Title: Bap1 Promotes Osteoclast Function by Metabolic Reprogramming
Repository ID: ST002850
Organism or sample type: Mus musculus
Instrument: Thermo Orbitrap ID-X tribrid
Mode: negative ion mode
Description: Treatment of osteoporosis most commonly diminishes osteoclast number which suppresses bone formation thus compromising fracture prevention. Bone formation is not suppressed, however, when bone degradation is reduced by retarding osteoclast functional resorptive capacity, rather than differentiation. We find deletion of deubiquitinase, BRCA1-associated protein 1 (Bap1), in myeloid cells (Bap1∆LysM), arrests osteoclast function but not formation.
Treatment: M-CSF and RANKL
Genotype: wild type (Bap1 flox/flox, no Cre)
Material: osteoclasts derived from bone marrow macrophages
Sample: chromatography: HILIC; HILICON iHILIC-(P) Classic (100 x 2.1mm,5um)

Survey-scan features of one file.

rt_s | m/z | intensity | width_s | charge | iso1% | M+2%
86 | 94.981 | 7.0e5 | 7 | - | - | -
86 | 136.007 | 3.4e5 | 10 | 1 | 5 | 6
86 | 191.013 | 1.5e5 | 5 | - | - | -
86 | 91.022 | 1.4e5 | 29 | - | - | -
86 | 329.183 | 1.3e5 | 8 | 1 | 14 | -
86 | 575.284 | 7.2e4 | 7 | 1 | 22 | -
86 | 124.007 | 6.7e4 | 7 | - | - | -
86 | 355.199 | 5.3e4 | 8 | 1 | 15 | -
86 | 130.087 | 5.2e4 | 14 | - | - | -
86 | 359.194 | 4.3e4 | 8 | 1 | 18 | -
87 | 160.007 | 3.9e5 | 7 | 1 | 5 | 4
87 | 130.051 | 1.9e5 | 8 | - | - | -
87 | 450.200 | 1.2e5 | 5 | 1 | 18 | -
87 | 603.278 | 7.7e4 | 7 | 1 | 24 | -
87 | 274.141 | 6.4e4 | 7 | - | - | -
87 | 244.130 | 4.7e4 | 8 | - | - | -
87 | 414.236 | 4.3e4 | 8 | - | - | -
89 | 405.178 | 2.1e5 | 5 | 1 | 17 | -
89 | 89.024 | 1.6e5 | 7 | - | - | -
89 | 125.001 | 1.3e5 | 7 | - | - | -
89 | 168.014 | 1.0e5 | 5 | - | - | -
89 | 167.021 | 8.6e4 | 5 | - | - | -
89 | 219.107 | 6.9e4 | 5 | - | - | -
89 | 386.204 | 4.3e4 | 9 | - | - | -
91 | 307.112 | 2.9e5 | 7 | 1 | 12 | 2
91 | 228.127 | 5.4e4 | 7 | 1 | 18 | -
92 | 134.047 | 6.8e4 | 9 | - | - | -
92 | 158.987 | 4.1e4 | 7 | - | - | -
94 | 89.024 | 1.7e6 | 9 | - | - | -
96 | 134.047 | 1.2e5 | 14 | 1 | 4 | -
96 | 166.051 | 5.4e4 | 12 | 1 | 9 | -
96 | 126.905 | 4.8e4 | 7 | - | - | -
99 | 187.042 | 6.0e4 | 9 | - | - | -
101 | 89.024 | 3.3e6 | 10 | 1 | 0 | -
101 | 90.028 | 1.2e5 | 12 | - | - | -
103 | 94.981 | 6.2e5 | 12 | - | - | -
105 | 155.002 | 5.2e4 | 31 | - | - | -
106 | 405.178 | 1.4e5 | 12 | 1 | 17 | -
108 | 94.981 | 6.6e5 | 19 | - | - | -
108 | 307.112 | 1.6e5 | 19 | 1 | 11 | 4
110 | 89.024 | 2.2e6 | 9 | - | - | -
112 | 94.981 | 6.4e5 | 10 | - | - | -
112 | 88.040 | 5.3e4 | 15 | - | - | -
113 | 152.007 | 5.5e4 | 12 | 1 | 10 | 6
115 | 152.002 | 1.0e7 | 7 | 1 | 0 | 5
115 | 153.006 | 3.3e5 | 17 | - | - | -
115 | 106.981 | 3.0e5 | 10 | 1 | 1 | 3
115 | 305.012 | 1.0e5 | 12 | 1 | 6 | 8
117 | 151.999 | 8.1e4 | 15 | - | - | -
118 | 89.025 | 4.2e5 | 7 | - | - | -
118 | 153.006 | 3.4e5 | 17 | 1 | 17 | -
118 | 182.013 | 1.1e5 | 7 | - | - | -
120 | 116.929 | 4.0e4 | 16 | - | - | -
122 | 128.035 | 1.5e5 | 5 | 1 | 11 | -
124 | 182.013 | 1.7e5 | 12 | 1 | 3 | 3
125 | 94.981 | 6.7e5 | 5 | - | - | -
131 | 146.046 | 6.0e4 | 9 | - | - | -
132 | 129.039 | 7.5e4 | 19 | 1 | 9 | -
132 | 136.007 | 4.1e4 | 12 | 1 | 5 | -
134 | 128.035 | 1.3e6 | 18 | 1 | 0 | 1
136 | 89.024 | 1.1e5 | 11 | - | - | -
140 | 94.981 | 6.6e5 | 26 | - | - | -
140 | 75.009 | 7.3e4 | 21 | - | - | -
141 | 146.046 | 1.7e5 | 16 | 1 | 4 | -
145 | 135.044 | 1.1e5 | 5 | - | - | -
145 | 395.131 | 4.7e4 | 10 | 1 | 15 | -
148 | 134.044 | 7.0e4 | 12 | - | - | -
148 | 134.044 | 6.7e4 | 20 | - | - | -
148 | 102.020 | 5.0e4 | 31 | - | - | -
150 | 107.036 | 3.8e5 | 17 | 1 | 3 | -
150 | 134.050 | 1.7e5 | 12 | - | - | -
150 | 80.917 | 4.6e4 | 24 | - | - | -
152 | 134.047 | 1.4e7 | 17 | 1 | 6 | -
152 | 533.187 | 8.3e5 | 14 | 1 | 12 | 2
152 | 266.090 | 5.8e5 | 17 | 1 | 6 | -
152 | 309.095 | 4.9e5 | 15 | 1 | 7 | -
152 | 326.110 | 3.5e5 | 15 | 1 | 9 | 1
152 | 135.044 | 2.5e5 | 14 | 1 | 5 | -
152 | 92.025 | 1.1e5 | 17 | 1 | 3 | -
152 | 534.187 | 9.9e4 | 14 | 1 | 16 | -
152 | 312.095 | 6.9e4 | 15 | 1 | 11 | -
152 | 112.052 | 5.2e4 | 21 | - | - | -
153 | 134.051 | 7.1e4 | 19 | - | - | -
157 | 89.024 | 6.2e4 | 22 | - | - | -
157 | 155.001 | 4.6e4 | 33 | - | - | -
158 | 112.052 | 9.9e4 | 14 | 1 | 4 | -
160 | 91.022 | 9.8e4 | 24 | - | - | -
160 | 76.970 | 4.8e4 | 83 | - | - | -
162 | 94.981 | 6.5e5 | 15 | - | - | -
162 | 116.928 | 8.9e4 | 10 | - | - | -
162 | 112.985 | 8.1e4 | 35 | - | - | -
164 | 134.047 | 3.1e6 | 5 | 1 | 6 | -
164 | 111.020 | 2.4e5 | 5 | 1 | 7 | -
165 | 94.981 | 6.9e5 | 12 | - | - | -
165 | 243.062 | 5.4e5 | 5 | 1 | 9 | 1
165 | 128.035 | 1.6e5 | 18 | - | - | -
165 | 116.929 | 1.1e5 | 11 | - | - | -
165 | 91.022 | 1.0e5 | 23 | - | - | -
167 | 155.002 | 5.9e4 | 12 | - | - | -
167 | 251.079 | 4.3e4 | 11 | 1 | 9 | 4
167 | 114.936 | 4.0e4 | 14 | - | - | -
169 | 111.020 | 4.4e5 | 7 | 1 | 4 | -
171 | 134.895 | 2.8e5 | 7 | - | - | -
171 | 116.929 | 9.8e4 | 23 | - | - | -
171 | 136.892 | 8.5e4 | 7 | - | - | -
172 | 112.986 | 9.3e4 | 7 | - | - | -
174 | 94.981 | 6.6e5 | 14 | - | - | -
174 | 279.039 | 6.3e5 | 11 | 1 | 7 | 32
174 | 89.024 | 4.8e4 | 12 | - | - | -
178 | 96.970 | 1.3e5 | 11 | - | - | -
178 | 136.892 | 1.3e5 | 7 | - | - | -
179 | 134.895 | 4.1e5 | 7 | - | - | -
179 | 255.233 | 2.2e5 | 20 | - | - | -
179 | 302.066 | 1.2e5 | 36 | 1 | 8 | 25
181 | 94.981 | 5.7e5 | 7 | - | - | -
181 | 155.002 | 6.0e4 | 16 | - | - | -
181 | 135.895 | 4.3e4 | 38 | 1 | 6 | 29
183 | 94.981 | 5.2e5 | 9 | - | - | -
187 | 94.981 | 5.2e5 | 11 | - | - | -
187 | 128.035 | 9.6e4 | 9 | - | - | -
187 | 112.052 | 4.2e4 | 34 | - | - | -
187 | 89.024 | 4.2e4 | 22 | - | - | -
188 | 134.895 | 3.8e5 | 7 | - | - | -
188 | 136.892 | 1.3e5 | 7 | - | - | -
188 | 164.071 | 9.5e4 | 7 | - | - | -
194 | 94.981 | 4.5e5 | 11 | - | - | -
194 | 136.892 | 1.0e5 | 29 | - | - | -
194 | 112.986 | 9.6e4 | 23 | - | - | -
194 | 91.022 | 6.9e4 | 36 | - | - | -
196 | 164.072 | 4.7e5 | 9 | 1 | 9 | -
196 | 96.970 | 2.3e5 | 23 | - | - | -
196 | 98.967 | 9.8e4 | 14 | - | - | -
196 | 130.957 | 4.1e4 | 16 | - | - | -
197 | 155.002 | 5.5e4 | 13 | - | - | -
201 | 208.935 | 7.7e4 | 27 | - | - | -
201 | 152.002 | 6.5e4 | 11 | - | - | -
201 | 83.025 | 4.4e4 | 20 | - | - | -
203 | 130.957 | 5.2e4 | 32 | - | - | -
203 | 293.176 | 5.2e4 | 73 | 1 | 15 | -
203 | 330.919 | 4.1e4 | 38 | 1 | 23 | -
205 | 94.981 | 4.2e5 | 9 | - | - | -
208 | 94.981 | 4.0e5 | 21 | - | - | -
208 | 208.935 | 9.2e4 | 11 | - | - | -
212 | 96.970 | 3.0e5 | 16 | - | - | -
212 | 225.024 | 5.5e4 | 13 | 1 | 3 | -
215 | 92.928 | 5.0e4 | 16 | - | - | -
217 | 152.048 | 7.1e4 | 11 | 1 | 5 | 31
222 | 208.935 | 6.9e4 | 17 | - | - | -
222 | 136.892 | 5.9e4 | 30 | - | - | -
224 | 267.070 | 1.5e5 | 15 | - | - | -
224 | 91.022 | 4.6e4 | 17 | - | - | -
226 | 130.087 | 9.5e5 | 7 | 1 | 7 | -
226 | 94.981 | 3.4e5 | 7 | - | - | -
226 | 268.071 | 5.8e4 | 15 | 1 | 8 | -
228 | 267.074 | 5.2e6 | 15 | 1 | 11 | 1
228 | 303.050 | 1.4e6 | 15 | 1 | 9 | 32
228 | 96.970 | 3.8e5 | 21 | - | - | -
228 | 98.967 | 1.6e5 | 35 | - | - | -
228 | 135.031 | 7.2e4 | 14 | 1 | 5 | -
228 | 571.127 | 7.2e4 | 12 | 1 | 20 | 35
228 | 571.132 | 7.1e4 | 12 | 1 | 21 | 35
228 | 136.892 | 4.8e4 | 9 | - | - | -
229 | 130.087 | 1.2e6 | 9 | 1 | 5 | -
229 | 155.002 | 5.4e4 | 35 | - | - | -
234 | 128.035 | 7.7e4 | 9 | - | - | -
236 | 130.087 | 6.1e5 | 9 | - | - | -
236 | 112.986 | 1.2e5 | 58 | - | - | -
238 | 92.928 | 5.0e4 | 30 | - | - | -
241 | 130.087 | 4.4e5 | 11 | - | - | -
243 | 242.115 | 9.4e4 | 11 | 1 | 8 | -
243 | 166.064 | 6.6e4 | 21 | 1 | 7 | 35
243 | 266.090 | 4.7e4 | 11 | - | - | -
243 | 83.025 | 4.5e4 | 38 | - | - | -
245 | 96.970 | 4.3e5 | 7 | - | - | -
245 | 258.075 | 5.8e4 | 11 | 1 | 9 | 30
245 | 342.567 | 5.3e4 | 7 | 2 | 21 | -
245 | 686.142 | 4.9e4 | 7 | 1 | 26 | -
247 | 256.060 | 5.5e5 | 12 | 1 | 8 | 34
247 | 242.044 | 2.4e5 | 9 | 1 | 4 | -
249 | 173.057 | 2.3e5 | 11 | 1 | 9 | -
249 | 98.967 | 1.8e5 | 16 | - | - | -
250 | 96.970 | 4.2e5 | 16 | - | - | -
250 | 132.030 | 6.4e4 | 7 | - | - | -
250 | 187.097 | 5.7e4 | 7 | - | - | -
252 | 259.130 | 1.9e5 | 7 | 1 | 10 | -
252 | 319.097 | 1.6e5 | 7 | 1 | 9 | 3
252 | 128.035 | 9.5e4 | 33 | - | - | -
254 | 167.013 | 1.9e6 | 7 | 1 | 3 | 5
254 | 386.114 | 1.8e5 | 7 | - | - | -
254 | 112.985 | 1.3e5 | 16 | - | - | -
254 | 191.020 | 8.8e4 | 7 | - | - | -
254 | 278.055 | 7.7e4 | 7 | 1 | 7 | 33
254 | 129.019 | 6.5e4 | 7 | - | - | -
254 | 615.263 | 5.7e4 | 7 | - | - | -
254 | 161.057 | 5.2e4 | 7 | - | - | -
254 | 152.002 | 4.7e4 | 7 | - | - | -
256 | 135.030 | 5.0e5 | 9 | 1 | 4 | -
256 | 124.007 | 3.6e5 | 12 | 1 | 4 | 7
256 | 165.040 | 3.2e5 | 7 | - | - | -
256 | 91.022 | 8.6e4 | 7 | - | - | -
257 | 242.078 | 1.8e5 | 5 | 1 | 8 | -
257 | 148.044 | 1.3e5 | 5 | 1 | 4 | 3
257 | 166.054 | 8.3e4 | 7 | - | - | -
257 | 159.041 | 5.4e4 | 5 | - | - | -
259 | 94.981 | 5.7e5 | 13 | - | - | -
259 | 305.045 | 8.4e4 | 20 | - | - | -
259 | 211.001 | 6.1e4 | 5 | - | - | -
261 | 130.087 | 9.7e4 | 23 | - | - | -
261 | 203.082 | 5.0e4 | 5 | - | - | -
261 | 155.002 | 4.5e4 | 11 | - | - | -
261 | 173.082 | 4.4e4 | 5 | - | - | -
263 | 94.981 | 5.8e5 | 11 | - | - | -
264 | 167.021 | 8.2e4 | 7 | - | - | -
266 | 203.083 | 2.9e5 | 9 | 1 | 11 | -
268 | 166.054 | 1.0e5 | 32 | 1 | 5 | 4
268 | 195.051 | 4.1e4 | 7 | 1 | 15 | -
270 | 431.099 | 3.7e5 | 7 | 1 | 9 | 2
270 | 255.233 | 2.5e5 | 27 | - | - | -
270 | 155.002 | 4.5e4 | 16 | - | - | -
273 | 94.981 | 6.4e5 | 18 | - | - | -
273 | 91.022 | 1.0e5 | 37 | - | - | -
275 | 245.043 | 7.9e5 | 11 | 1 | 5 | 1
275 | 165.040 | 1.1e5 | 5 | 1 | 4 | -
277 | 384.098 | 1.8e5 | 9 | 1 | 10 | 3
279 | 245.114 | 5.2e4 | 11 | 1 | 10 | -
280 | 116.072 | 8.1e5 | 11 | 1 | 5 | -
280 | 321.049 | 9.3e4 | 11 | 1 | 7 | -
284 | 114.056 | 2.9e5 | 7 | 1 | 3 | -
284 | 357.087 | 2.4e5 | 7 | 1 | 11 | 2
284 | 255.233 | 2.3e5 | 9 | - | - | -
288 | 157.037 | 5.9e4 | 7 | 1 | 4 | -
288 | 89.024 | 4.3e4 | 36 | - | - | -
293 | 282.084 | 2.0e6 | 10 | 1 | 10 | 1
293 | 591.186 | 4.3e4 | 9 | 1 | 22 | 9
295 | 617.205 | 4.9e5 | 10 | 1 | 18 | 3
295 | 280.104 | 3.9e5 | 12 | 1 | 9 | 1
295 | 255.233 | 2.8e5 | 17 | - | - | -
295 | 591.193 | 6.7e4 | 9 | 1 | 19 | 5
295 | 128.035 | 4.3e4 | 9 | - | - | -
296 | 308.099 | 4.7e6 | 14 | 1 | 12 | 1
296 | 94.981 | 5.7e5 | 14 | - | - | -
296 | 618.203 | 4.7e4 | 12 | 1 | 33 | -
298 | 290.088 | 1.4e5 | 10 | 1 | 10 | -
298 | 155.002 | 4.0e4 | 30 | - | - | -
300 | 87.009 | 5.1e4 | 9 | - | - | -
301 | 78.959 | 7.0e5 | 5 | - | - | -
301 | 420.092 | 2.5e5 | 7 | 1 | 8 | -
303 | 180.067 | 3.3e5 | 7 | 1 | 7 | 1
307 | 78.959 | 2.3e6 | 9 | 1 | 0 | -
307 | 190.952 | 2.1e5 | 5 | - | - | -
308 | 222.978 | 1.8e6 | 16 | 1 | 2 | 1
308 | 334.971 | 1.5e5 | 19 | 1 | 2 | -
308 | 110.987 | 9.2e4 | 16 | - | - | -
308 | 110.987 | 7.1e4 | 14 | - | - | -
308 | 376.926 | 6.9e4 | 12 | - | - | -
308 | 470.911 | 5.2e4 | 12 | 1 | 9 | -
310 | 110.985 | 6.0e6 | 12 | 1 | 1 | 1
312 | 78.959 | 2.1e6 | 7 | 1 | 0 | -
314 | 196.895 | 5.1e4 | 19 | - | - | -
314 | 210.911 | 4.6e4 | 19 | - | - | -
314 | 318.077 | 4.6e4 | 12 | 1 | 14 | -
314 | 176.056 | 4.4e4 | 11 | 1 | 5 | -
315 | 78.959 | 2.2e6 | 9 | - | - | -
315 | 195.051 | 1.0e5 | 11 | 1 | 6 | -
317 | 376.927 | 5.8e4 | 12 | 1 | 6 | -
317 | 129.019 | 4.7e4 | 14 | 1 | 4 | -
319 | 94.981 | 4.0e5 | 9 | - | - | -
319 | 282.945 | 1.1e5 | 21 | 1 | 2 | 1
321 | 78.959 | 1.0e6 | 7 | - | - | -
321 | 288.120 | 9.7e4 | 9 | 1 | 7 | -
322 | 331.072 | 1.5e5 | 7 | 1 | 8 | 3
322 | 236.000 | 4.1e4 | 5 | - | - | -
326 | 110.985 | 3.6e5 | 9 | - | - | -
326 | 124.004 | 4.4e4 | 12 | - | - | -
329 | 124.007 | 1.3e7 | 7 | 1 | 2 | 4
329 | 79.957 | 1.1e5 | 9 | - | - | -
329 | 624.060 | 9.8e4 | 14 | 1 | 20 | 40
331 | 249.022 | 1.4e6 | 14 | 1 | 2 | 7
331 | 499.052 | 7.4e5 | 10 | 1 | 5 | 7
331 | 624.069 | 1.9e5 | 10 | 1 | 11 | 20
331 | 125.007 | 9.3e4 | 16 | - | - | -
331 | 749.086 | 7.0e4 | 10 | 1 | 19 | 37
331 | 749.073 | 6.9e4 | 10 | 1 | 16 | 18
333 | 124.011 | 7.7e4 | 10 | - | - | -
333 | 106.981 | 5.5e4 | 14 | - | - | -
333 | 125.004 | 4.9e4 | 14 | 1 | 17 | 28
333 | 81.953 | 4.0e4 | 16 | - | - | -
335 | 124.007 | 1.2e7 | 9 | 1 | 2 | 6
336 | 118.051 | 2.1e5 | 10 | 1 | 4 | -
340 | 124.007 | 4.8e6 | 7 | - | - | -
340 | 471.071 | 1.1e6 | 7 | 1 | 8 | 2
340 | 596.086 | 7.8e4 | 7 | - | - | -
340 | 179.056 | 4.1e4 | 7 | 1 | 11 | -
341 | 346.055 | 7.5e6 | 9 | 1 | 11 | 1
341 | 94.981 | 5.5e5 | 17 | - | - | -
341 | 255.233 | 2.5e5 | 9 | 1 | 17 | -
341 | 693.117 | 2.5e5 | 12 | 1 | 20 | -
341 | 347.053 | 1.3e5 | 9 | - | - | -
341 | 91.022 | 1.2e5 | 10 | 1 | 5 | 3
341 | 283.264 | 7.8e4 | 14 | 1 | 20 | -
341 | 112.986 | 5.2e4 | 60 | - | - | -
341 | 166.054 | 4.0e4 | 9 | 1 | 7 | 5
343 | 693.120 | 2.2e5 | 10 | 1 | 23 | -
343 | 147.030 | 6.8e4 | 9 | 1 | 5 | -
343 | 526.119 | 5.8e4 | 7 | - | - | -
343 | 89.024 | 5.1e4 | 12 | - | - | -
345 | 94.981 | 4.9e5 | 9 | - | - | -
347 | 324.094 | 2.8e5 | 7 | 1 | 10 | -
350 | 306.076 | 6.6e5 | 9 | 1 | 8 | 2
350 | 154.062 | 4.1e4 | 7 | - | - | -
352 | 146.046 | 4.6e6 | 10 | 1 | 6 | 1
352 | 94.981 | 4.1e5 | 9 | - | - | -
352 | 88.041 | 5.4e4 | 10 | - | - | -
355 | 130.062 | 1.9e6 | 9 | 1 | 4 | -
355 | 88.040 | 1.7e6 | 9 | 1 | 3 | -
355 | 128.035 | 2.7e5 | 14 | 1 | 5 | -
355 | 256.096 | 2.4e5 | 5 | 1 | 7 | -
355 | 403.149 | 2.2e5 | 9 | 1 | 10 | 2
355 | 102.056 | 1.8e5 | 10 | 1 | 4 | -
357 | 318.096 | 5.9e5 | 12 | 1 | 6 | 1
357 | 171.006 | 5.5e5 | 9 | 1 | 3 | 1
357 | 387.165 | 5.3e5 | 7 | 1 | 6 | 1
357 | 197.022 | 2.1e5 | 9 | 1 | 4 | -
357 | 154.062 | 1.2e5 | 12 | 1 | 6 | -
357 | 152.996 | 5.3e4 | 10 | - | - | -
357 | 112.051 | 4.5e4 | 7 | 1 | 5 | -
359 | 108.012 | 1.5e5 | 10 | - | - | -
359 | 174.040 | 8.3e4 | 10 | - | - | -
359 | 242.080 | 6.8e4 | 9 | 1 | 6 | -
360 | 88.040 | 8.4e5 | 9 | - | - | -
360 | 94.981 | 4.5e5 | 14 | - | - | -
360 | 124.007 | 1.2e5 | 14 | - | - | -
360 | 96.970 | 4.4e4 | 9 | - | - | -
364 | 174.041 | 6.0e5 | 11 | 1 | 5 | 1
364 | 145.062 | 2.0e5 | 7 | - | - | -
364 | 117.019 | 1.9e5 | 11 | 1 | 4 | -
368 | 132.030 | 2.4e6 | 12 | 1 | 5 | 1
368 | 131.046 | 1.2e5 | 11 | - | - | -
368 | 133.033 | 1.1e5 | 11 | 1 | 1 | -
368 | 663.100 | 5.9e4 | 13 | 1 | 25 | -
368 | 190.018 | 5.8e4 | 9 | - | - | -
369 | 132.030 | 2.4e6 | 13 | 1 | 4 | 1
369 | 662.102 | 5.7e5 | 9 | 1 | 13 | 3
369 | 94.981 | 3.5e5 | 7 | - | - | -
369 | 127.051 | 8.1e4 | 11 | 1 | 4 | -
369 | 146.065 | 4.9e4 | 11 | 1 | 11 | -
369 | 540.056 | 4.3e4 | 9 | 1 | 18 | 6
371 | 112.040 | 1.0e5 | 18 | 1 | 5 | -
373 | 341.109 | 1.2e5 | 11 | 1 | 10 | 1
375 | 171.006 | 9.6e4 | 5 | 1 | 4 | -
375 | 539.285 | 5.9e4 | 7 | 1 | 21 | -
377 | 323.027 | 2.9e5 | 9 | - | - | -
377 | 255.233 | 1.9e5 | 11 | - | - | -
377 | 96.970 | 5.8e4 | 5 | - | - | -
380 | 74.025 | 1.5e5 | 9 | 1 | 2 | -
380 | 244.059 | 1.4e5 | 11 | 1 | 5 | -
380 | 147.030 | 9.1e4 | 5 | 1 | 11 | 2
380 | 96.970 | 8.5e4 | 13 | - | - | -
382 | 323.028 | 2.0e6 | 9 | 1 | 10 | 1
382 | 94.981 | 4.1e5 | 16 | - | - | -
382 | 74.025 | 1.7e5 | 7 | 1 | 2 | -
382 | 104.035 | 1.2e5 | 11 | 1 | 3 | -
382 | 163.025 | 4.4e4 | 9 | 1 | 7 | -
386 | 94.981 | 3.9e5 | 7 | - | - | -
389 | 91.022 | 9.9e4 | 11 | - | - | -
391 | 214.049 | 1.8e6 | 9 | 1 | 5 | 1
391 | 94.981 | 3.9e5 | 11 | - | - | -
393 | 96.970 | 7.5e5 | 5 | - | - | -
393 | 78.959 | 1.4e5 | 5 | - | - | -
395 | 78.959 | 3.4e5 | 7 | - | - | -
395 | 96.969 | 1.1e5 | 7 | - | - | -
395 | 176.935 | 1.0e5 | 5 | - | - | -
396 | 158.925 | 9.8e4 | 5 | - | - | -
398 | 96.970 | 3.9e6 | 7 | 1 | 0 | 1
398 | 78.959 | 7.6e5 | 7 | - | - | -
398 | 194.945 | 5.6e4 | 16 | 1 | 7 | -
398 | 390.898 | 4.3e4 | 11 | - | - | -
400 | 96.970 | 4.8e6 | 11 | 1 | 0 | 1
400 | 194.946 | 1.9e6 | 11 | 1 | 0 | 1
400 | 292.923 | 9.9e5 | 11 | - | - | -
400 | 158.925 | 1.6e5 | 11 | - | - | -
400 | 390.901 | 9.1e4 | 9 | - | - | -
402 | 94.981 | 1.4e5 | 11 | - | - | -
404 | 78.959 | 5.3e5 | 7 | - | - | -
405 | 91.022 | 6.9e4 | 13 | - | - | -
405 | 96.972 | 4.4e4 | 13 | - | - | -
407 | 78.959 | 6.0e5 | 15 | - | - | -
407 | 606.075 | 1.8e5 | 9 | 1 | 13 | 3
411 | 133.014 | 1.3e6 | 11 | 1 | 0 | 1
411 | 179.056 | 9.3e4 | 11 | 1 | 5 | -
411 | 134.017 | 5.5e4 | 11 | 1 | 19 | -
413 | 140.012 | 5.8e5 | 9 | 1 | 2 | 1
413 | 115.004 | 6.8e4 | 11 | 1 | 3 | -
413 | 237.989 | 4.3e4 | 11 | - | - | -
415 | 613.140 | 2.9e5 | 7 | 1 | 13 | 2
416 | 322.044 | 3.8e5 | 9 | 1 | 6 | 1
420 | 133.014 | 3.2e5 | 11 | - | - | -
420 | 94.981 | 2.7e5 | 9 | - | - | -
422 | 140.012 | 1.8e5 | 8 | - | - | -
433 | 94.981 | 2.9e5 | 36 | - | - | -
